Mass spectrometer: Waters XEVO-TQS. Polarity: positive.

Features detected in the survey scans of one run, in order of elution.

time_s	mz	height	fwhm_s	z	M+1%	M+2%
269	422.776	8.5e5	28	-	-	-
269	166.002	7.7e5	25	-	-	-
272	59.850	1.6e6	51	-	-	-
272	97.945	1.4e6	41	-	-	-
272	98.138	1.3e6	25	-	-	-
272	139.369	1.2e6	35	-	-	-
272	166.962	1.1e6	35	-	-	-
272	144.555	1.0e6	28	-	-	-
272	119.393	9.4e5	25	-	-	-
275	123.683	1.2e6	22	-	-	-
275	271.955	8.4e5	16	-	-	-
278	145.259	1.3e6	44	-	-	-
282	145.003	1.5e6	25	-	-	-
282	395.570	1.5e6	38	-	-	-
282	367.340	1.4e6	47	-	-	-
282	271.699	7.9e5	28	-	-	-
285	422.008	2.8e6	22	-	-	-
285	359.082	1.3e6	51	-	-	-
288	180.279	1.5e6	44	-	-	-
288	358.697	1.4e6	51	-	-	-
288	272.083	1.2e6	41	-	-	-
288	235.848	1.1e6	54	-	-	-
288	314.142	9.5e5	22	-	-	-
288	313.950	8.6e5	35	-	-	-
288	407.989	8.3e5	28	-	-	-
291	269.266	1.6e6	22	-	-	-
291	423.288	8.9e5	32	-	-	-
291	466.305	8.8e5	54	-	-	-
291	358.890	8.6e5	47	-	-	-
294	422.520	2.4e6	25	-	-	-
294	466.241	1.8e6	32	-	-	-
297	97.817	1.4e6	57	-	-	-
301	144.619	1.9e6	41	-	-	-
304	465.921	1.4e6	47	-	-	-
304	150.189	1.3e6	44	-	-	-
307	118.945	1.8e6	32	-	-	-
307	358.825	1.2e6	44	-	-	-
307	180.087	1.0e6	32	-	-	-
307	465.793	8.0e5	16	-	-	-
307	493.190	6.4e5	16	-	-	-
310	395.186	3.3e6	63	-	-	-
310	466.113	1.3e6	35	-	-	-
310	157.551	1.2e6	25	-	-	-
310	97.881	9.6e5	19	-	-	-
313	166.834	1.8e6	32	-	-	-
313	161.520	1.4e6	60	-	-	-
313	466.177	7.9e5	28	-	-	-
316	164.593	2.7e6	47	-	-	-
316	184.120	2.5e6	19	-	-	-
316	167.026	1.7e6	28	-	-	-
316	123.619	1.2e6	25	-	-	-
316	184.248	1.2e6	32	-	-	-
320	164.914	4.7e6	41	-	-	-
320	165.042	4.6e6	41	-	-	-
320	164.786	4.6e6	35	-	-	-
320	123.875	2.7e6	60	-	-	-
320	124.195	2.6e6	38	-	-	-
320	183.032	2.1e6	60	-	-	-
320	164.145	2.0e6	32	-	-	-
320	182.968	2.0e6	25	-	-	-
320	119.073	2.0e6	95	-	-	-
320	165.810	1.7e6	22	-	-	-
320	166.002	1.7e6	19	-	-	-
320	167.282	1.5e6	38	-	-	-
320	167.154	1.5e6	25	-	-	-
320	167.218	1.1e6	28	-	-	-
320	255.886	8.9e5	19	-	-	-
320	165.682	8.9e5	25	-	-	-
323	165.234	4.0e6	38	-	-	-
323	183.160	2.0e6	57	-	-	-
323	182.776	1.8e6	51	-	-	-
323	118.817	1.6e6	51	-	-	-
323	165.938	1.5e6	32	-	-	-
323	123.683	1.5e6	44	-	-	-
323	166.130	1.4e6	32	-	-	-
323	165.746	1.2e6	25	-	-	-
323	185.272	1.1e6	28	-	-	-
323	60.299	1.1e6	35	-	-	-
323	60.043	8.7e5	13	-	-	-
326	165.106	4.9e6	38	-	-	-
326	164.658	3.7e6	41	-	-	-
326	165.298	3.6e6	35	-	-	-
326	183.288	2.6e6	35	-	-	-
326	165.362	2.5e6	35	-	-	-
326	183.352	1.1e6	25	-	-	-
326	465.985	1.0e6	66	-	-	-
326	150.060	1.0e6	22	-	-	-
329	164.850	4.3e6	41	-	-	-
329	269.202	1.5e6	57	-	-	-
329	118.689	1.0e6	13	-	-	-
329	183.736	9.5e5	25	-	-	-
332	165.170	4.5e6	41	-	-	-
332	166.066	1.2e6	35	-	-	-
332	184.312	9.4e5	25	-	-	-
335	124.131	2.5e6	35	-	-	-
339	182.648	1.8e6	32	-	-	-
342	171.956	4.7e6	28	-	-	-
342	182.904	2.4e6	22	-	-	-
342	123.811	2.3e6	47	-	-	-
342	183.096	2.0e6	41	-	-	-
342	183.224	2.0e6	35	-	-	-
342	145.131	1.7e6	66	-	-	-
342	184.888	1.7e6	44	-	-	-
342	269.522	1.5e6	47	-	-	-
342	268.690	1.4e6	41	-	-	-
345	140.969	4.6e6	35	-	-	-
345	180.471	4.6e6	25	-	-	-
345	141.033	4.3e6	35	-	-	-
345	214.274	4.2e6	28	-	-	-
345	199.485	3.9e6	16	-	-	-
345	256.462	3.8e6	19	-	-	-
345	162.225	3.7e6	32	-	-	-
345	141.097	3.7e6	25	-	-	-
345	171.892	3.6e6	32	-	-	-
345	181.623	3.6e6	35	-	-	-
345	171.572	3.5e6	32	-	-	-
345	199.549	3.4e6	35	-	-	-
345	298.394	3.2e6	25	-	-	-
345	298.842	3.2e6	16	-	-	-
345	199.421	3.2e6	32	-	-	-
345	59.082	2.9e6	38	-	-	-
345	140.649	2.9e6	28	-	-	-
345	143.658	2.8e6	19	-	-	-
345	123.939	2.7e6	47	-	-	-
345	255.118	2.6e6	22	-	-	-
345	58.954	2.5e6	38	-	-	-
345	185.016	2.4e6	35	-	-	-
345	200.445	2.4e6	32	-	-	-
345	415.094	2.3e6	22	-	-	-
345	254.990	2.2e6	22	-	-	-
345	59.979	2.2e6	16	-	-	-
345	158.768	2.2e6	19	-	-	-
345	182.840	2.2e6	32	-	-	-
345	144.939	2.1e6	38	-	-	-
345	172.852	2.1e6	32	-	-	-
345	330.915	2.1e6	22	-	-	-
345	180.023	2.0e6	41	-	-	-
345	184.760	2.0e6	28	-	-	-
345	296.794	1.9e6	38	-	-	-
345	254.798	1.9e6	38	-	-	-
345	289.048	1.9e6	25	-	-	-
345	184.696	1.9e6	57	-	-	-
345	298.906	1.8e6	32	-	-	-
345	172.980	1.7e6	32	-	-	-
345	59.914	1.7e6	51	-	-	-
345	144.170	1.7e6	44	-	-	-
345	338.981	1.7e6	16	-	-	-
345	315.743	1.7e6	38	-	-	-
345	142.122	1.7e6	35	-	-	-
345	141.353	1.6e6	41	-	-	-
345	268.818	1.6e6	60	-	-	-
345	59.338	1.6e6	60	-	-	-
345	184.184	1.5e6	54	-	-	-
345	142.186	1.5e6	44	-	-	-
345	158.447	1.5e6	44	-	-	-
348	181.943	4.9e6	25	-	-	-
348	140.841	4.8e6	32	-	-	-
348	213.634	4.6e6	28	-	-	-
348	172.084	4.5e6	25	-	-	-
348	171.764	4.5e6	32	-	-	-
348	171.828	4.5e6	32	-	-	-
348	171.636	4.4e6	28	-	-	-
348	181.687	4.4e6	32	-	-	-
348	182.071	4.2e6	35	-	-	-
348	255.502	4.1e6	28	-	-	-
348	256.526	4.1e6	22	-	-	-
348	214.786	4.1e6	16	-	-	-
348	181.751	3.8e6	38	-	-	-
348	331.043	3.8e6	35	-	-	-
348	158.383	3.7e6	28	-	-	-
348	256.334	3.7e6	25	-	-	-
348	97.561	3.6e6	32	-	-	-
348	140.777	3.5e6	35	-	-	-
348	171.508	3.5e6	19	-	-	-
348	215.106	3.4e6	22	-	-	-
348	98.330	3.4e6	35	-	-	-
348	257.295	3.3e6	25	-	-	-
348	213.506	3.1e6	28	-	-	-
348	214.978	3.0e6	25	-	-	-
348	415.030	3.0e6	19	-	-	-
348	414.838	2.8e6	19	-	-	-
348	140.585	2.8e6	28	-	-	-
348	414.966	2.8e6	19	-	-	-
348	414.518	2.7e6	9	-	-	-
348	185.208	2.7e6	16	-	-	-
348	214.850	2.7e6	35	-	-	-
348	288.856	2.7e6	19	-	-	-
348	214.914	2.6e6	28	-	-	-
348	217.027	2.6e6	25	-	-	-
348	296.922	2.6e6	22	-	-	-
348	373.037	2.5e6	19	-	-	-
348	144.042	2.4e6	28	-	-	-
348	298.458	2.4e6	25	-	-	-
348	414.902	2.4e6	25	-	-	-
348	288.984	2.4e6	28	-	-	-
348	214.722	2.4e6	32	-	-	-
348	141.289	2.4e6	38	-	-	-
348	372.717	2.3e6	32	-	-	-
348	298.586	2.3e6	19	-	-	-
348	372.845	2.2e6	25	-	-	-
348	372.525	2.2e6	22	-	-	-
348	254.542	2.2e6	22	-	-	-
348	184.824	2.2e6	38	-	-	-
348	372.653	2.2e6	22	-	-	-
348	184.952	2.1e6	44	-	-	-
348	288.920	2.1e6	28	-	-	-
348	144.106	2.1e6	32	-	-	-
348	60.043	2.1e6	35	-	-	-
348	200.958	2.0e6	19	-	-	-
348	180.151	2.0e6	41	-	-	-
348	143.914	2.0e6	47	-	-	-
348	296.666	2.0e6	35	-	-	-
348	338.917	2.0e6	25	-	-	-
348	215.042	1.9e6	32	-	-	-
348	372.781	1.9e6	25	-	-	-
348	145.003	1.9e6	47	-	-	-
348	201.214	1.9e6	19	-	-	-
348	297.050	1.8e6	41	-	-	-
348	246.860	1.8e6	32	-	-	-
348	172.788	1.8e6	19	-	-	-
348	298.650	1.7e6	25	-	-	-
348	158.639	1.7e6	22	-	-	-
348	99.098	1.7e6	25	-	-	-
348	299.098	1.7e6	28	-	-	-
348	59.786	1.6e6	19	-	-	-
348	414.454	1.6e6	22	-	-	-
348	415.158	1.6e6	25	-	-	-
348	257.807	1.6e6	13	-	-	-
348	218.051	1.6e6	28	-	-	-
348	255.182	1.5e6	25	-	-	-
348	217.859	1.5e6	35	-	-	-
348	296.730	1.5e6	51	-	-	-
348	288.599	1.5e6	28	-	-	-
348	143.786	1.4e6	38	-	-	-
348	141.930	1.4e6	51	-	-	-
348	158.832	1.4e6	38	-	-	-
348	246.604	1.4e6	28	-	-	-
348	257.871	1.4e6	22	-	-	-
348	415.222	1.3e6	32	-	-	-
348	163.633	1.3e6	117	-	-	-
348	219.075	1.2e6	28	-	-	-
351	139.369	4.7e6	28	-	-	-
351	181.879	4.4e6	41	-	-	-
351	172.020	4.3e6	32	-	-	-
351	140.457	4.3e6	32	-	-	-
351	200.381	4.3e6	28	-	-	-
351	257.231	4.2e6	28	-	-	-
351	171.700	3.9e6	32	-	-	-
351	182.327	3.5e6	25	-	-	-
351	255.438	3.1e6	22	-	-	-
351	214.338	3.1e6	16	-	-	-
351	198.525	2.8e6	19	-	-	-
351	172.276	2.7e6	16	-	-	-
351	214.658	2.6e6	16	-	-	-
351	414.646	2.6e6	19	-	-	-
351	296.858	2.6e6	44	-	-	-
351	414.710	2.6e6	16	-	-	-
351	372.909	2.4e6	22	-	-	-
351	330.979	2.3e6	25	-	-	-
351	98.842	2.2e6	25	-	-	-
351	60.107	2.1e6	38	-	-	-
351	254.926	2.1e6	35	-	-	-
351	157.487	2.1e6	35	-	-	-
351	330.659	2.1e6	28	-	-	-
351	331.107	2.1e6	13	-	-	-
351	213.121	2.1e6	19	-	-	-
351	212.801	2.1e6	13	-	-	-
351	315.807	2.1e6	28	-	-	-
351	316.063	2.0e6	22	-	-	-
351	143.850	2.0e6	25	-	-	-
351	214.594	1.9e6	35	-	-	-
351	212.929	1.9e6	25	-	-	-
351	255.054	1.8e6	28	-	-	-
351	59.274	1.8e6	41	-	-	-
351	179.895	1.8e6	60	-	-	-
351	268.946	1.8e6	57	-	-	-
351	182.712	1.8e6	60	-	-	-
351	200.765	1.7e6	22	-	-	-
351	185.144	1.7e6	63	-	-	-
351	201.086	1.6e6	19	-	-	-
351	288.728	1.6e6	25	-	-	-
351	141.994	1.6e6	22	-	-	-
351	159.280	1.5e6	41	-	-	-
351	330.595	1.5e6	28	-	-	-
351	217.795	1.5e6	44	-	-	-
351	158.896	1.5e6	22	-	-	-
351	299.226	1.4e6	16	-	-	-
354	138.536	4.5e6	41	-	-	-
354	182.263	4.5e6	35	-	-	-
354	172.212	4.0e6	25	-	-	-
354	141.161	3.1e6	35	-	-	-
354	297.434	2.9e6	35	-	-	-
354	372.973	2.7e6	22	-	-	-
354	298.522	2.2e6	28	-	-	-
354	254.734	2.2e6	22	-	-	-
354	254.862	2.0e6	54	-	-	-
354	179.959	1.7e6	89	-	-	-
354	172.340	1.7e6	32	-	-	-
354	180.087	1.7e6	54	-	-	-
354	212.865	1.7e6	13	-	-	-
354	159.152	1.7e6	28	-	-	-
354	180.215	1.7e6	73	-	-	-
354	269.202	1.6e6	32	-	-	-
354	180.343	1.4e6	101	-	-	-
354	158.960	1.3e6	38	-	-	-
354	99.034	1.2e6	47	-	-	-
354	330.467	1.0e6	19	-	-	-
357	256.847	4.8e6	32	-	-	-
357	185.080	2.7e6	22	-	-	-
357	182.391	2.5e6	25	-	-	-
357	422.072	2.1e6	32	-	-	-
357	297.114	2.0e6	41	-	-	-
357	218.115	1.8e6	35	-	-	-
357	315.999	1.7e6	38	-	-	-
357	254.670	1.7e6	22	-	-	-
357	338.853	1.7e6	32	-	-	-
357	217.219	1.7e6	28	-	-	-
357	201.278	1.7e6	22	-	-	-
357	173.108	1.6e6	38	-	-	-
357	252.557	1.6e6	19	-	-	-
357	212.993	1.4e6	22	-	-	-
357	252.941	1.3e6	51	-	-	-
357	373.229	1.1e6	32	-	-	-
361	140.905	4.2e6	35	-	-	-
361	159.024	1.7e6	38	-	-	-
361	144.234	1.7e6	25	-	-	-
361	269.138	1.6e6	108	-	-	-
361	269.714	1.4e6	54	-	-	-
361	366.891	1.4e6	41	-	-	-
361	278.805	1.4e6	63	-	-	-
361	218.819	1.2e6	19	-	-	-
364	178.614	2.7e6	13	-	-	-
364	250.957	1.9e6	22	-	-	-
364	149.932	1.8e6	32	-	-	-
364	180.279	1.7e6	92	-	-	-
364	172.916	1.6e6	28	-	-	-
364	119.137	1.6e6	25	-	-	-
367	279.317	1.5e6	57	-	-	-
367	297.178	1.0e6	35	-	-	-
367	144.683	8.5e5	19	-	-	-
370	394.738	1.0e6	32	-	-	-
370	269.842	8.5e5	28	-	-	-
373	179.767	1.2e6	28	-	-	-
373	267.922	1.2e6	28	-	-	-
376	278.741	1.7e6	32	-	-	-
376	299.162	1.6e6	22	-	-	-
376	163.953	1.2e6	16	-	-	-
376	279.829	7.0e5	25	-	-	-
380	144.811	1.6e6	51	-	-	-
380	119.265	1.3e6	41	-	-	-
380	253.133	1.2e6	44	-	-	-
380	269.970	1.1e6	51	-	-	-
383	422.136	1.5e6	60	-	-	-
383	118.881	1.0e6	22	-	-	-
386	145.003	1.4e6	38	-	-	-
386	366.635	1.0e6	35	-	-	-
386	252.621	9.7e5	38	-	-	-
386	218.947	9.6e5	35	-	-	-
386	182.840	8.7e5	25	-	-	-
389	118.945	1.6e6	38	-	-	-
389	270.034	1.1e6	66	-	-	-
389	165.170	9.1e5	38	-	-	-
392	119.073	1.4e6	44	-	-	-
392	201.086	1.1e6	13	-	-	-
392	179.831	1.0e6	35	-	-	-
395	269.074	1.5e6	79	-	-	-
395	366.955	1.2e6	32	-	-	-
395	367.340	1.0e6	38	-	-	-
399	395.058	2.1e6	47	-	-	-
399	433.274	9.7e5	44	-	-	-
399	119.137	8.5e5	63	-	-	-
399	185.785	4.7e5	22	-	-	-
402	395.378	1.9e6	76	-	-	-
402	395.570	7.6e5	25	-	-	-
402	367.403	5.8e5	22	-	-	-
402	219.075	4.4e5	47	-	-	-
405	394.866	1.8e6	70	-	-	-
405	395.442	1.7e6	28	-	-	-
405	119.009	1.6e6	54	-	-	-
405	421.624	1.2e6	25	-	-	-
405	250.765	1.2e6	25	-	-	-
405	119.201	1.1e6	44	-	-	-
405	158.383	8.5e5	13	-	-	-
408	118.881	1.5e6	16	-	-	-
408	432.634	1.2e6	28	-	-	-
408	164.209	6.7e5	28	-	-	-
411	422.008	1.5e6	13	-	-	-
411	514.954	1.5e6	60	-	-	-
411	395.506	8.9e5	89	-	-	-
411	359.018	7.0e5	51	-	-	-
411	171.252	5.7e5	25	-	-	-
414	465.985	1.1e6	44	-	-	-
414	358.953	8.2e5	32	-	-	-
414	161.649	7.5e5	22	-	-	-
414	158.703	4.7e5	28	-	-	-
418	433.146	1.1e6	76	-	-	-
421	432.826	2.0e6	19	-	-	-
421	422.392	1.5e6	82	-	-	-
424	395.250	2.4e6	19	-	-	-
424	118.753	1.3e6	76	-	-	-
